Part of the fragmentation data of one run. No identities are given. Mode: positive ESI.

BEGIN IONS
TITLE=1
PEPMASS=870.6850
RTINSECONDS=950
393.078 3
460.970 4
553.791 3
654.993 4
677.411 3
710.653 4
718.516 3
785.474 16
785.521 6
804.528 4
825.311 7
826.665 3
870.692 100
END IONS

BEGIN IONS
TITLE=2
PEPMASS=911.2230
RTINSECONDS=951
69.070 6
219.100 13
226.944 8
356.080 6
358.067 10
360.046 6
369.368 5
410.324 8
430.290 7
578.514 5
611.028 6
758.962 5
759.324 5
760.601 5
769.536 10
769.572 7
783.649 5
835.612 7
865.165 6
896.961 9
911.222 100
END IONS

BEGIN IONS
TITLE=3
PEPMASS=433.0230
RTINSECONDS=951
73.050 19
141.127 6
149.058 6
223.143 5
304.194 7
326.967 100
326.986 16
327.959 6
327.970 12
346.058 7
373.021 6
384.953 6
388.361 13
399.009 14
400.990 7
415.023 9
415.040 48
416.034 13
END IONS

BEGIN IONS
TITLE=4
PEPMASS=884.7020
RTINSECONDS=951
167.184 3
320.226 2
580.937 2
600.400 3
670.463 3
798.064 2
802.973 2
881.266 2
884.700 100
END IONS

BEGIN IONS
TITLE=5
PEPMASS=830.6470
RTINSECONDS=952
139.922 21
194.043 15
221.091 25
281.048 16
295.104 16
355.060 15
450.037 30
471.405 18
493.301 18
592.985 23
661.090 33
739.437 15
747.576 16
769.552 18
769.581 19
772.565 15
793.569 23
799.705 20
830.647 100
END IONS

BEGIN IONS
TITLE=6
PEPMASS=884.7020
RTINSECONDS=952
354.072 4
460.965 4
550.420 2
580.369 2
607.812 2
800.459 2
848.714 4
862.605 2
863.586 2
884.704 100
END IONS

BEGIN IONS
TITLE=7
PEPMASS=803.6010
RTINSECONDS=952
65.056 3
273.131 3
293.216 7
350.926 4
368.955 3
372.072 3
429.679 3
456.317 3
464.893 3
466.506 4
475.197 3
500.213 4
533.374 4
590.461 5
646.517 3
729.559 3
759.481 2
763.707 3
788.004 2
803.606 100
END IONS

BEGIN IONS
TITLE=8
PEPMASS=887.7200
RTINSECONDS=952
333.159 4
337.168 5
352.970 5
433.277 7
613.101 4
630.624 8
630.978 4
633.941 4
771.894 6
806.899 4
808.209 4
820.499 3
843.520 5
864.542 3
887.720 100
END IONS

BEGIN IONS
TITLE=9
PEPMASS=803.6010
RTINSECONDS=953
281.066 59
284.005 50
304.134 43
350.053 59
388.365 87
389.916 41
420.250 52
541.531 50
552.295 46
620.124 39
671.507 46
689.528 39
718.880 65
728.001 43
729.560 89
746.672 100
760.626 50
761.784 74
768.554 41
789.099 39
END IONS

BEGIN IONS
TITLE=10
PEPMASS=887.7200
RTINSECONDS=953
173.094 4
184.976 3
298.246 3
301.076 4
355.060 3
420.803 4
621.445 5
753.258 3
859.661 5
887.708 100
END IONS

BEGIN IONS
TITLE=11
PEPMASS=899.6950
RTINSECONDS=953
331.050 5
375.831 6
434.055 5
435.048 6
564.384 6
571.353 11
582.960 8
730.879 5
781.665 5
855.719 10
897.729 17
899.703 100
END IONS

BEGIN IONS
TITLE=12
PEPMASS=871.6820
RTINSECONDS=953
235.905 3
273.116 5
302.097 7
304.020 3
386.925 3
390.219 6
422.344 3
550.822 3
556.613 10
638.400 4
769.548 7
770.552 4
813.734 3
819.911 5
856.136 4
871.681 100
END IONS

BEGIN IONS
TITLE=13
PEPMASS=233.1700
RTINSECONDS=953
69.046 15
69.051 31
124.096 7
134.097 8
151.122 100
152.119 5
177.129 5
END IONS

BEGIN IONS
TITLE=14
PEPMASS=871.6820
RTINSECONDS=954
174.954 8
449.996 7
468.965 10
482.077 12
508.342 7
551.086 8
581.465 11
615.511 6
655.071 6
695.186 10
787.327 6
827.589 8
830.997 7
871.690 100
END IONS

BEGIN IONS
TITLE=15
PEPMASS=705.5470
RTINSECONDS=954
115.069 13
166.085 10
283.269 12
366.156 7
442.371 7
449.309 7
449.333 19
477.340 10
478.343 7
502.981 24
526.144 7
569.912 9
617.107 10
622.936 7
633.412 9
660.397 24
661.412 7
663.463 31
665.563 7
687.668 15
703.788 7
705.550 100
END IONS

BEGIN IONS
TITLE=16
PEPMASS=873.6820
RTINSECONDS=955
169.200 6
409.040 8
524.364 6
575.506 10
577.733 5
642.505 6
704.524 5
716.800 8
810.972 5
812.779 5
845.564 7
846.509 5
873.691 100
END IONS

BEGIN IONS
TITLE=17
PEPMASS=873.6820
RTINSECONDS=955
259.148 5
335.094 7
342.215 6
408.771 5
514.857 5
549.399 5
587.040 5
635.502 6
640.514 7
657.557 6
706.424 5
718.538 5
738.502 5
772.573 5
828.572 5
847.622 7
873.672 100
END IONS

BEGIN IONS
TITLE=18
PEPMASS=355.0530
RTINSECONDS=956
95.055 62
167.071 76
221.184 72
230.021 66
268.001 66
273.182 86
297.201 90
314.945 100
END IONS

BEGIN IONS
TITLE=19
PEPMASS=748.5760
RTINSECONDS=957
113.136 44
212.099 33
253.105 28
277.081 38
385.252 100
720.502 28
734.909 30
END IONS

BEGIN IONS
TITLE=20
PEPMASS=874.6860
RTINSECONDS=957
389.964 9
489.206 15
560.809 6
582.916 6
651.803 7
690.467 6
723.442 7
746.898 8
792.931 7
793.033 6
846.640 12
852.586 8
874.684 100
END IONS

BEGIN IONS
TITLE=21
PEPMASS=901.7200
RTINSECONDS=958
231.041 3
292.187 3
367.214 3
505.211 3
716.599 3
852.769 4
855.632 3
866.656 3
880.606 4
901.726 100
END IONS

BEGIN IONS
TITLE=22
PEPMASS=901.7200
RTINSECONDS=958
405.253 5
568.848 3
691.251 5
704.383 4
784.556 6
820.411 4
901.720 100
END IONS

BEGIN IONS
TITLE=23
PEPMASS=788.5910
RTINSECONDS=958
215.148 42
279.152 47
322.704 65
330.331 49
348.254 42
405.260 60
418.802 44
445.392 56
451.176 44
614.404 51
619.979 100
642.496 86
768.736 98
END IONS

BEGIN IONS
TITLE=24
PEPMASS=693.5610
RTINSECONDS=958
343.899 70
427.108 78
427.945 74
596.367 100
657.598 81
END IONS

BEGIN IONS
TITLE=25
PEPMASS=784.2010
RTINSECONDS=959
155.964 5
394.886 5
538.920 3
564.969 4
585.557 4
660.447 3
702.946 4
722.539 3
784.207 100
END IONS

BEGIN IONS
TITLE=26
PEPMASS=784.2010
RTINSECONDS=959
233.922 6
333.871 4
353.058 3
392.937 3
546.931 3
784.205 100
END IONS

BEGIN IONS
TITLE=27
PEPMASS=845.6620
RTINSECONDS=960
206.903 6
341.284 5
390.118 8
564.022 6
617.989 6
642.861 10
760.588 8
786.532 6
809.603 6
829.785 6
843.858 6
845.650 100
END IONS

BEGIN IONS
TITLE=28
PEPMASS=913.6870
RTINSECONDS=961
295.103 19
401.274 28
433.066 14
447.897 14
519.473 13
558.044 42
591.948 34
597.977 15
613.048 16
702.939 13
713.851 100
714.028 18
829.644 16
END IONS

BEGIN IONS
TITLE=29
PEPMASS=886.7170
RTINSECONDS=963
341.032 7
357.780 3
396.272 4
559.184 5
566.527 4
788.618 3
804.939 4
846.026 3
846.955 6
886.710 100
END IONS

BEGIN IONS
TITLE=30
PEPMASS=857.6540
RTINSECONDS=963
439.298 17
686.020 10
690.372 8
699.472 7
776.985 11
815.060 6
857.660 100
END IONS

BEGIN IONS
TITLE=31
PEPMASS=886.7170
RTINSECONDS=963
174.024 4
197.242 4
327.222 5
373.013 5
564.808 4
616.437 5
690.461 4
819.611 4
829.691 6
853.621 4
872.545 8
876.118 6
886.715 100
END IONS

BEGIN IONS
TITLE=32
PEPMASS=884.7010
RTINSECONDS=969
356.296 3
380.265 3
471.035 5
551.431 2
717.570 3
727.558 3
731.919 2
753.510 2
867.797 3
884.705 100
END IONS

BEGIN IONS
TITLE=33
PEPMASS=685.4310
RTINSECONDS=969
115.075 43
197.113 52
315.012 39
351.728 43
438.289 72
467.297 54
496.842 61
550.972 76
562.110 65
575.380 39
602.957 39
649.575 46
657.385 100
END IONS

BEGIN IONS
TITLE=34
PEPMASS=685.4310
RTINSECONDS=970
233.183 68
238.954 29
311.220 27
335.074 30
358.933 29
380.244 32
438.793 36
440.380 35
487.317 32
487.445 30
513.363 39
525.853 27
559.918 55
619.103 27
648.244 36
655.261 29
685.438 100
END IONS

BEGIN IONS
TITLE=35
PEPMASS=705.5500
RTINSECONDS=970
165.094 44
296.312 51
384.041 44
417.069 42
605.166 86
622.938 42
659.447 44
661.410 56
664.442 44
664.979 53
670.592 42
677.398 100
686.804 49
END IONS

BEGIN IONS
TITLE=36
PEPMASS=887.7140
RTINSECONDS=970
285.065 6
475.298 6
503.045 6
582.942 6
629.521 6
687.544 5
702.343 7
778.889 6
842.542 6
887.708 100
END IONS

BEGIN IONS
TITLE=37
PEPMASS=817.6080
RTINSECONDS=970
198.127 13
219.927 18
237.145 12
371.116 19
411.396 22
528.407 14
548.375 12
549.229 13
552.869 19
571.028 15
581.892 17
601.241 15
648.337 13
672.348 12
817.606 100
END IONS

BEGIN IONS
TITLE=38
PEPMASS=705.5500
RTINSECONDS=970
313.206 100
353.109 96
357.065 100
449.331 84
663.467 96
665.511 72
684.713 72
693.310 96
END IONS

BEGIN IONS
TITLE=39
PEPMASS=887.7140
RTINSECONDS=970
101.096 5
429.090 6
459.227 9
504.403 6
515.070 7
719.382 7
801.711 8
802.629 6
803.502 7
803.612 7
846.944 7
887.714 100
END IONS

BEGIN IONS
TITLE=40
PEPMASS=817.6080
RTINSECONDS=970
133.099 6
277.898 5
355.067 9
517.323 5
555.803 7
555.993 7
562.403 8
659.611 5
680.948 8
686.995 6
755.542 5
783.578 4
795.778 4
802.171 6
817.617 100
END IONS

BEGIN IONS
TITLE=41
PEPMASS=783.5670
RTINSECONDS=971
215.149 3
370.285 3
486.299 2
540.786 2
563.755 2
569.052 5
615.320 2
631.296 2
671.218 3
748.117 2
764.468 2
783.574 100
END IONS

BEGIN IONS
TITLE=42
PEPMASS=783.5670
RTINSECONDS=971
307.014 53
483.391 64
535.059 100
688.727 50
755.172 61
END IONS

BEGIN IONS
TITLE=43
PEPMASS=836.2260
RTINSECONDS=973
59.049 41
282.054 61
283.069 41
297.097 59
355.063 59
356.072 100
357.055 35
359.064 39
371.128 37
373.100 35
430.098 35
505.113 53
624.515 51
776.935 41
799.629 49
819.203 59
END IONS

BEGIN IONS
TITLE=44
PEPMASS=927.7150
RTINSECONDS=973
356.215 75
403.208 64
480.398 86
568.277 100
574.495 79
759.479 71
905.286 71
END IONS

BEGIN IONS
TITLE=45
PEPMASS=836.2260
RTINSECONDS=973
147.069 18
221.081 66
222.084 18
223.095 20
245.121 18
281.054 18
283.066 22
297.074 23
356.070 47
357.056 22
357.074 100
357.083 40
359.077 28
429.093 26
431.090 50
432.104 19
433.080 22
490.950 33
493.442 20
582.482 32
582.575 23
781.525 19
819.223 29
END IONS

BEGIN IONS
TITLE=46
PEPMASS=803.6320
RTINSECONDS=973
121.026 4
225.057 3
259.131 2
395.103 3
421.125 2
443.125 2
613.897 3
658.625 3
718.977 4
726.043 2
728.748 4
729.574 2
730.579 7
763.549 3
803.633 100
END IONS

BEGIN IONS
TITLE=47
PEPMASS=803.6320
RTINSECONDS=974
100.111 3
396.899 3
411.338 5
473.088 3
519.369 3
588.174 3
628.925 3
636.777 3
657.621 3
688.560 4
693.011 3
700.565 3
701.562 3
715.462 6
729.582 8
759.618 3
762.963 3
785.911 4
803.639 100
END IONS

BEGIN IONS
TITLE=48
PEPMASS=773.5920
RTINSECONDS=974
177.031 64
210.118 91
318.195 67
343.063 55
370.815 85
374.303 55
558.301 76
562.949 55
605.018 55
672.664 100
732.991 55
734.550 73
END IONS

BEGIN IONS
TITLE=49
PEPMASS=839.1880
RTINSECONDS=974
175.040 60
176.158 100
281.242 70
297.078 70
374.052 60
433.091 83
613.104 67
640.932 90
677.190 67
700.978 83
END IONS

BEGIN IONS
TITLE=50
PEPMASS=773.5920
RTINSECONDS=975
205.109 4
225.053 5
233.182 4
251.130 6
268.121 5
410.212 4
533.850 5
604.871 4
691.273 5
715.018 7
730.426 4
733.012 13
773.600 100
END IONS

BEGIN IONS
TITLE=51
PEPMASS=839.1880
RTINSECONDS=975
100.105 9
359.088 8
376.147 6
447.820 6
452.953 4
555.948 4
569.899 5
573.399 4
635.123 4
758.992 5
839.188 100
END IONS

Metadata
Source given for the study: cover crops
Preparation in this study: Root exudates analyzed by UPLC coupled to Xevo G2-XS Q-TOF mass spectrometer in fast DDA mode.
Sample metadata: material: root exudate
Study: CoverCrop RootExudates LCMS/MS DDA
Accession: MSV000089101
